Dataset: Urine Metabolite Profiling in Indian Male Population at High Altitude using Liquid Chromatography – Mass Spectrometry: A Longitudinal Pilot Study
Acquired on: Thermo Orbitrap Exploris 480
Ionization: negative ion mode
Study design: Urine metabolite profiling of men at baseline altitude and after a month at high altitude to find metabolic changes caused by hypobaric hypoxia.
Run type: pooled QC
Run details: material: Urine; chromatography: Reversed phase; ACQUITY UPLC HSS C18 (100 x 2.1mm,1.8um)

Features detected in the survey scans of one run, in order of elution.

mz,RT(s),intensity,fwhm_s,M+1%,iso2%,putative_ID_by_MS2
204.981,94,4.7e7,6,7,4,C6H5O6S-
188.002,96,1.6e8,5,6,4,C6H6NO4S-
214.017,96,1.0e8,6,9,5,C8H8NO4S-
192.981,97,2.1e8,7,6,5,C5H5O6S-
161.045,97,1.9e7,10,-,-,Meglutol; C6H10O5 [M-H]-
232.028,99,1.4e8,6,8,4,C8H10NO5S-
263.022,100,1.3e8,7,8,4,C9H11O7S-
216.033,100,2.8e7,6,10,5,
144.066,102,7.6e7,9,7,-,4-acetamidobutanoate; C6H11NO3 [M-H]-
319.066,103,4.6e7,22,-,-,C12H15O10-
215.103,105,3.9e8,8,10,1,C9H16N2O4 [M-H]-
324.071,105,3.6e7,9,15,2,C14H14NO8-
219.077,105,2.5e7,7,13,-,C11H11N2O3-
218.048,108,4.9e7,7,8,4,C8H12NO4S-
177.010,108,2.7e7,6,6,4,
188.986,110,4.3e8,5,7,4,C6H5O5S-
147.066,111,2.8e7,7,7,-,C6H11O4-
488.034,111,2.1e7,6,19,13,
298.041,112,5.8e7,11,10,11,C9H16NO6S2-
181.036,112,3.6e7,6,6,2,
197.045,112,2.4e7,8,13,-,C9H9O5-
204.980,114,4.0e8,6,6,4,C6H5O6S-
504.029,114,2.6e7,6,13,11,
129.019,114,2.6e7,5,-,-,C5H5O4-
182.045,115,1.9e8,7,7,1,
328.044,118,4.1e7,6,10,1,
230.114,118,3.5e7,12,10,-,
147.066,119,2.2e7,20,-,-,C6H11O4-
177.022,120,1.2e8,11,7,5,
205.035,120,5.8e7,7,8,1,
187.108,120,2.7e7,6,9,-,C8H15N2O3-
234.991,121,3.2e7,7,8,4,C7H7O7S-
216.087,121,3.2e7,9,10,-,C9H14NO5-
204.981,125,2.7e8,7,6,5,C6H5O6S-
180.052,125,2.8e7,6,5,-,
218.049,127,1.9e8,8,10,4,C8H12NO4S-
488.133,129,3.0e7,5,24,5,
315.071,129,2.9e7,8,14,-,
367.044,130,2.0e7,6,14,-,
596.171,131,8.9e7,6,27,4,
545.143,131,5.7e7,6,28,5,
215.103,132,2.0e7,7,9,-,
175.024,132,2.0e7,5,6,-,
424.054,133,3.9e7,14,-,-,
326.087,134,5.7e8,14,16,2,Acetaminophen glucuronide; C14H17NO8 [M-H]-
653.181,134,4.9e8,10,31,8,C28H33N2O16-
980.275,134,2.7e7,8,47,15,
508.130,135,1.9e8,6,21,4,
181.036,135,1.3e8,7,6,1,C6H5N4O3-
220.975,135,6.3e7,6,6,5,C6H5O7S-
363.079,135,2.2e7,5,14,-,
191.055,136,7.0e7,9,8,1,C7H11O6-
178.050,138,3.1e7,81,-,-,C9H8NO3-
234.991,138,2.4e7,6,-,-,
117.056,140,8.6e7,7,7,-,C5H9O3-
546.090,140,7.8e7,7,25,5,
218.996,141,7.9e8,8,8,4,C7H7O6S-
249.007,150,3.9e7,10,9,5,C8H9O7S-
220.064,151,5.7e7,9,8,5,C8H14NO4S-
165.041,152,2.9e7,4,13,-,C6H5N4O2-
234.991,153,2.1e7,12,9,6,C7H7O7S-
365.134,154,6.7e7,13,19,2,
165.041,155,5.7e7,6,7,-,C6H5N4O2-
283.067,156,4.6e7,7,12,2,
275.054,157,1.9e7,7,9,35,C9H12ClN4O4-
197.067,161,3.5e7,8,9,1,C7H9N4O3-
381.012,163,5.6e7,19,14,5,C12H13O12S-
264.054,164,2.6e7,8,10,5,C9H14NO6S-
298.041,166,3.6e7,9,9,10,C9H16NO6S2-
188.986,168,1.2e8,7,6,4,C6H5O5S-
165.041,171,5.0e7,4,-,-,
167.046,171,2.6e7,5,10,-,
131.035,172,2.3e7,4,-,-,C5H7O4-
218.996,174,3.3e8,6,8,4,C7H7O6S-
165.041,174,9.3e7,6,7,-,C6H5N4O2-
203.001,174,2.2e7,6,7,4,C7H7O5S-
131.035,176,3.1e7,4,-,-,C5H7O4-
246.007,178,4.3e8,7,9,5,C8H8NO6S-
168.030,179,7.6e7,11,8,1,N-(2-furoyl)glycine; C7H7NO4 [M-H]-
209.056,179,3.0e7,11,12,2,C9H9N2O4-
117.056,179,3.0e7,17,6,-,C5H9O3-
296.099,179,1.9e7,8,11,-,
161.081,180,2.0e7,10,8,-,
301.055,181,3.7e7,15,13,3,C12H13O9-
220.975,183,3.0e7,7,6,5,C6H5O7S-
204.981,185,8.5e8,11,0,5,C6H5O6S-
205.984,185,5.3e7,11,2,5,
359.054,185,3.5e7,11,14,5,C13H15N2O8S-
246.991,190,2.4e7,10,9,5,
327.094,193,2.6e7,9,13,-,C12H15N4O7-
215.103,193,2.2e7,9,11,-,C9H15N2O4-
317.065,193,1.9e7,8,13,30,
182.028,195,8.2e7,8,9,5,C8H8NO2S-
269.059,195,5.6e7,8,12,5,C11H13N2O4S-
276.054,197,2.0e7,7,11,5,C10H14NO6S-
206.996,202,2.1e8,8,7,4,C6H7O6S-
232.975,202,9.9e7,24,8,5,C7H5O7S-
227.996,203,2.8e8,9,9,4,C8H6NO5S-
158.082,204,2.2e7,10,8,-,
193.061,209,4.1e7,7,10,2,C9H9N2O3-
218.996,209,1.9e7,5,7,-,C7H7O6S-
203.001,211,2.2e7,7,7,4,C7H7O5S-
461.031,215,1.0e8,13,18,9,C16H17N2O10S2-
309.969,215,4.4e7,13,10,8,C8H8NO8S2-
692.051,215,3.2e7,12,27,14,
230.012,216,1.9e9,15,9,4,
233.011,216,3.0e7,14,8,4,
150.056,217,5.0e7,15,9,-,C8H8NO2-
746.127,219,5.3e7,6,27,7,
178.050,219,2.4e7,12,-,-,C9H8NO3-
253.082,221,2.5e7,7,13,-,C11H13N2O5-
274.002,222,6.0e7,9,10,6,
218.996,226,1.3e8,5,-,-,C7H7O6S-
218.103,227,5.9e7,6,9,-,
279.098,228,9.8e7,6,14,1,
510.117,228,2.6e7,5,21,-,
365.017,228,2.0e7,10,13,3,C12H13O11S-
194.045,230,2.6e7,6,-,-,
195.052,231,3.7e7,5,9,-,
178.050,232,2.3e7,13,-,-,C9H8NO3-
218.996,233,2.4e8,9,7,4,C7H7O6S-
100.004,233,6.4e7,4,3,-,C3H2NO3-
421.170,233,2.2e7,7,18,-,
194.045,234,2.9e8,7,11,1,
190.981,234,2.3e7,15,6,-,
356.097,236,1.7e8,5,17,2,C15H18NO9-
100.004,236,5.9e7,5,3,-,C3H2NO3-
551.150,236,3.4e7,5,27,6,
713.202,236,2.7e7,5,36,12,
188.986,237,5.1e8,18,7,-,C6H5O5S-
285.145,239,4.1e7,5,13,-,C13H21N2O5-
204.981,241,7.9e7,9,6,4,C6H5O6S-
373.113,241,7.3e7,5,19,2,C16H21O10-
227.103,241,2.5e7,7,10,-,
216.980,242,1.6e8,5,8,4,
303.071,243,1.3e8,6,14,1,C12H15O9-
349.016,243,4.2e7,4,11,8,C11H13N2O7S2-
178.050,243,2.6e7,26,-,-,C9H8NO3-
357.081,246,2.8e8,5,16,2,
715.171,246,4.5e7,4,34,8,C30H35O20-
310.115,248,8.2e7,4,14,-,
158.082,248,2.8e7,4,10,-,C7H12NO3-
274.038,248,2.7e7,5,11,4,C10H12NO6S-
668.204,248,2.0e7,4,28,-,
189.076,249,6.5e7,4,9,-,
238.968,249,5.1e7,4,6,10,C6H7O6S2-
249.007,250,1.3e8,5,9,4,C8H9O7S-
261.007,250,6.5e7,6,10,5,
307.048,250,3.0e7,5,12,-,C11H15O8S-
187.061,250,2.7e7,6,10,-,
158.082,250,1.9e7,4,14,-,C7H12NO3-
382.099,252,1.4e8,4,15,2,S-N6-succinyladenosine; C14H17N5O8 [M-H]-
233.012,252,1.3e8,5,9,4,C8H9O6S-
156.066,252,3.8e7,5,7,-,C7H10NO3-
371.097,252,3.6e7,5,17,-,
765.206,252,2.0e7,4,-,-,
277.038,253,4.5e7,5,10,-,C10H13O7S-
231.087,253,3.0e7,4,11,-,C10H15O6-
145.050,254,8.3e7,6,7,1,C6H9O4-
217.107,254,2.1e7,8,10,-,
194.045,255,3.0e8,6,10,-,C9H8NO4-
389.098,255,1.6e8,5,18,3,C18H17N2O8-
375.128,255,5.2e7,5,14,-,C16H23O10-
150.056,255,3.5e7,5,-,-,C8H8NO2-
253.119,256,2.8e7,5,15,-,
227.996,257,1.3e8,5,9,4,C8H6NO5S-
277.001,257,5.0e7,6,10,-,Syringic acid sulfate; C9H10O8S [M-H]-
260.023,258,4.5e8,7,9,4,C9H10NO6S-
262.986,258,1.7e8,7,8,4,C8H7O8S-
145.050,259,2.4e7,8,-,-,C6H9O4-
195.052,260,1.8e8,5,8,1,
443.050,260,3.8e7,5,16,-,
211.060,260,3.5e7,5,14,-,
456.081,260,2.6e7,4,15,-,
391.111,260,2.4e7,3,14,-,
246.991,261,4.0e8,6,9,5,C8H7O7S-
278.069,261,2.9e8,5,11,4,C10H16NO6S-
327.071,261,2.0e7,5,13,8,
158.082,262,3.6e7,4,7,-,C7H12NO3-
302.135,262,2.9e7,8,12,-,
343.066,263,1.3e8,5,15,2,
307.102,264,9.8e7,4,13,2,C12H19O9-
227.103,264,2.5e7,6,12,-,
178.050,264,2.4e7,12,-,-,C9H8NO3-
158.082,264,2.1e7,4,12,-,C7H12NO3-
282.047,265,2.2e8,5,9,10,C9H16NO5S2-
324.071,265,1.4e8,5,14,2,C14H14NO8-
187.061,265,2.9e7,7,10,-,C8H11O5-
239.996,265,2.8e7,4,-,-,
162.023,265,2.2e7,5,4,6,
181.050,266,5.9e7,5,12,-,
242.012,266,5.1e7,4,10,-,C9H8NO5S-
232.975,266,4.1e7,8,9,2,C7H5O7S-
283.129,267,3.4e7,6,19,4,C13H19N2O5-
174.987,267,3.3e7,3,-,-,
456.045,267,3.1e7,4,16,12,
505.058,268,2.6e7,4,16,-,
157.050,269,1.2e8,6,7,-,C7H9O4-
172.991,270,1.5e9,12,7,5,C6H6O4S [M-H]-
229.119,271,2.6e7,5,11,-,C10H17N2O4-
